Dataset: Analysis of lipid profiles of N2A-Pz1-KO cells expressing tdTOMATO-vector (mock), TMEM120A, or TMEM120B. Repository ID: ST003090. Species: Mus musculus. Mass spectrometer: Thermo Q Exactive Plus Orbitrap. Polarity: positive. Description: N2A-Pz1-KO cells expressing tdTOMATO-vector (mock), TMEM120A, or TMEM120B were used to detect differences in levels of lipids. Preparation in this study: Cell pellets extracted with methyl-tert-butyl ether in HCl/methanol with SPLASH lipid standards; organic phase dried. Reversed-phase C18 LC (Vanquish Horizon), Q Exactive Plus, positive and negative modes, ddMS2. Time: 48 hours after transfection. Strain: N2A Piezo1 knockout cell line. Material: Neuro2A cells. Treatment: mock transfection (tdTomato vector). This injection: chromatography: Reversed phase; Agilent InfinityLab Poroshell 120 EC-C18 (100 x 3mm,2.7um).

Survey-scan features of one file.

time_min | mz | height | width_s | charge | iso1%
12.75 | 625.967 | 7.8e4 | 72 | - | -
12.75 | 508.508 | 7.7e4 | 10 | - | -
12.76 | 373.367 | 2.5e5 | 11 | 1 | 26
12.76 | 677.559 | 1.5e5 | 12 | - | -
12.76 | 889.597 | 1.1e5 | 12 | - | -
12.76 | 533.355 | 1.1e5 | 8 | - | -
12.76 | 709.556 | 1.0e5 | 12 | - | -
12.76 | 365.304 | 1.0e5 | 14 | - | -
12.76 | 1135.708 | 9.7e4 | 8 | - | -
12.76 | 501.389 | 9.5e4 | 10 | - | -
12.76 | 314.305 | 8.9e4 | 17 | - | -
12.76 | 362.338 | 8.6e4 | 9 | - | -
12.76 | 402.227 | 8.0e4 | 17 | - | -
12.76 | 806.491 | 7.8e4 | 8 | - | -
12.77 | 606.543 | 1.2e5 | 9 | - | -
12.77 | 347.294 | 1.0e5 | 11 | - | -
12.77 | 1088.688 | 9.2e4 | 8 | - | -
12.78 | 520.399 | 1.9e5 | 10 | - | -
12.78 | 738.646 | 1.6e5 | 11 | - | -
12.78 | 568.357 | 1.3e5 | 10 | 2 | 58
12.78 | 746.531 | 1.3e5 | 13 | - | -
12.78 | 794.531 | 1.2e5 | 15 | 1 | 65
12.78 | 769.566 | 9.8e4 | 12 | - | -
12.79 | 708.552 | 2.4e5 | 12 | - | -
12.79 | 836.636 | 1.5e5 | 12 | - | -
12.79 | 805.641 | 1.3e5 | 12 | - | -
12.79 | 509.492 | 1.0e5 | 10 | - | -
12.79 | 385.414 | 9.1e4 | 10 | - | -
12.79 | 786.561 | 7.7e4 | 6 | - | -
12.80 | 868.589 | 5.1e5 | 23 | - | -
12.80 | 652.447 | 1.6e5 | 9 | 1 | 55
12.80 | 691.509 | 1.2e5 | 13 | - | -
12.80 | 824.544 | 1.0e5 | 15 | - | -
12.80 | 897.584 | 1.0e5 | 11 | - | -
12.80 | 548.503 | 8.4e4 | 8 | - | -
12.81 | 551.328 | 2.3e5 | 9 | - | -
12.81 | 711.540 | 1.6e5 | 8 | 1 | 48
12.81 | 850.652 | 9.8e4 | 9 | - | -
12.81 | 685.550 | 4.5e5 | 13 | - | -
12.81 | 765.582 | 3.0e5 | 13 | - | -
